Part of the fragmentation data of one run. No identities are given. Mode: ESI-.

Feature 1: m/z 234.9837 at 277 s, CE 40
4-15%:
152.9955
15-50%:
152.9809 201.0713
50-100%:
59.0139 202.0788 203.0871

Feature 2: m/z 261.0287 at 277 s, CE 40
15-50%:
201.0715 261.0287
50-100%:
96.9602 202.0788 203.0871

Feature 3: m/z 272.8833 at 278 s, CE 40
4-15%:
229.1593
15-50%:
201.0714 272.8829
50-100%:
116.9286 202.0788 203.0867

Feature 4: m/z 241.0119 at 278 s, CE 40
4-15%:
78.9592 96.9698 197.1551
15-50%:
201.0725 241.0132
50-100%:
202.0788 203.0871

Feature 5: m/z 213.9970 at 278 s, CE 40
4-15%:
78.9598 101.9811 129.0192
15-50%:
201.0716
50-100%:
61.9884 202.0788 203.0869

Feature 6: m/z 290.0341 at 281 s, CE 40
4-15%:
99.0088 140.0357
15-50%:
200.0574 201.0718
50-100%:
202.0788 203.0870

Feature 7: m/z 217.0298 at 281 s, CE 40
15-50%:
174.9926 201.0717 202.0788 203.0871
50-100%:
59.0139

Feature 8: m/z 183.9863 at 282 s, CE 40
4-15%:
60.9644
15-50%:
71.0140
50-100%:
61.9884 99.0088

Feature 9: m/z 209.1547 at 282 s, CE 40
4-15%:
61.9884 124.0073
15-50%:
201.0716 209.1553
50-100%:
202.0788 203.0873

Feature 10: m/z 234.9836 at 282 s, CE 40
4-15%:
68.9984 131.9731 152.9959
15-50%:
152.9811 201.0713
50-100%:
59.0139 202.0788 203.0869

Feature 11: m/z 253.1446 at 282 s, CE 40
4-15%:
209.1544
15-50%:
201.0724
50-100%:
202.0788 203.0869

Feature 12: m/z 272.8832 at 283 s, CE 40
15-50%:
201.0715 272.8838
50-100%:
116.9287 202.0788 203.0870

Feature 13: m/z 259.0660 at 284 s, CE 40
4-15%:
96.9603 174.0893
15-50%:
131.0826 201.0718
50-100%:
61.9884 202.0788 203.0869

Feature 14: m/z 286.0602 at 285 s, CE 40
4-15%:
136.0079
15-50%:
79.9574 80.9655 201.0712
50-100%:
166.0181 202.0788 203.0869

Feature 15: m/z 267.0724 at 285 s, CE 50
4-15%:
87.0086 148.0353 238.8781
15-50%:
201.0713
50-100%:
202.0788 203.0869

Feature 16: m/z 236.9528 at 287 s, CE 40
15-50%:
59.0140 201.0721
50-100%:
116.9287 202.0788 203.0873

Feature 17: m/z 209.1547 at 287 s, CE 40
15-50%:
201.0715 209.1544
50-100%:
202.0788 203.0870

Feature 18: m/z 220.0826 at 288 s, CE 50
4-15%:
61.9885 135.0300 220.0842
50-100%:
201.0714 202.0788 203.0869

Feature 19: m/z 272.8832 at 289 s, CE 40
15-50%:
201.0720 272.8837
50-100%:
116.9288 202.0788 203.0873

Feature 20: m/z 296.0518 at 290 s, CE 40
4-15%:
152.9960
15-50%:
201.0711
50-100%:
78.9591 140.0119 202.0788 203.0869 214.0488

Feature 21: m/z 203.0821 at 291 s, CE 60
15-50%:
59.0142
50-100%:
201.0718

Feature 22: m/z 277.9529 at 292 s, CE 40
4-15%:
78.9594 148.9102 179.8930 190.9213 220.9324 277.9529
15-50%:
164.9049 201.0715
50-100%:
202.0788 203.0870

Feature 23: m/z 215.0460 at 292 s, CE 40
4-15%:
152.9961 153.9994 202.0788 203.0873
15-50%:
140.0120 141.0160
50-100%:
78.9592

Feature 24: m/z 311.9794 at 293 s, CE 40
4-15%:
98.9389 140.0118 152.9955 162.9113 171.0072 212.0324 214.0506 237.9798 275.9595 311.9785
15-50%:
178.9432 201.0715
50-100%:
78.9591 202.0788 203.0872

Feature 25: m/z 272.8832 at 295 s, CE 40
15-50%:
201.0712 272.8834
50-100%:
116.9286 202.0788 203.0871

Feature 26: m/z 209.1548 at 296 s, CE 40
4-15%:
124.0077
15-50%:
201.0717 209.1554
50-100%:
202.0788 203.0870

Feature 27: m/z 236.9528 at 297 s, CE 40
4-15%:
99.9261 162.9165
15-50%:
59.0139 201.0715
50-100%:
116.9287 202.0788 203.0869

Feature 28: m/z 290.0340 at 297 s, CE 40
4-15%:
140.0354 200.0568
15-50%:
201.0717
50-100%:
202.0788 203.0867

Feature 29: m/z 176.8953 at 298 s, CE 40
15-50%:
54.9200 70.5015 93.6802 156.9227
50-100%:
176.8958

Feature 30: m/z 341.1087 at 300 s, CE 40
4-15%:
59.0143 89.0244
15-50%:
201.0708
50-100%:
202.0788 203.0867

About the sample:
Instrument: Thermo Orbitrap Exploris 120
This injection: run type: pooled QC; chromatography: HILIC; Premier ZHILIC column (2.1 × 100 mm, 1.7 μm); material: Colon
Project: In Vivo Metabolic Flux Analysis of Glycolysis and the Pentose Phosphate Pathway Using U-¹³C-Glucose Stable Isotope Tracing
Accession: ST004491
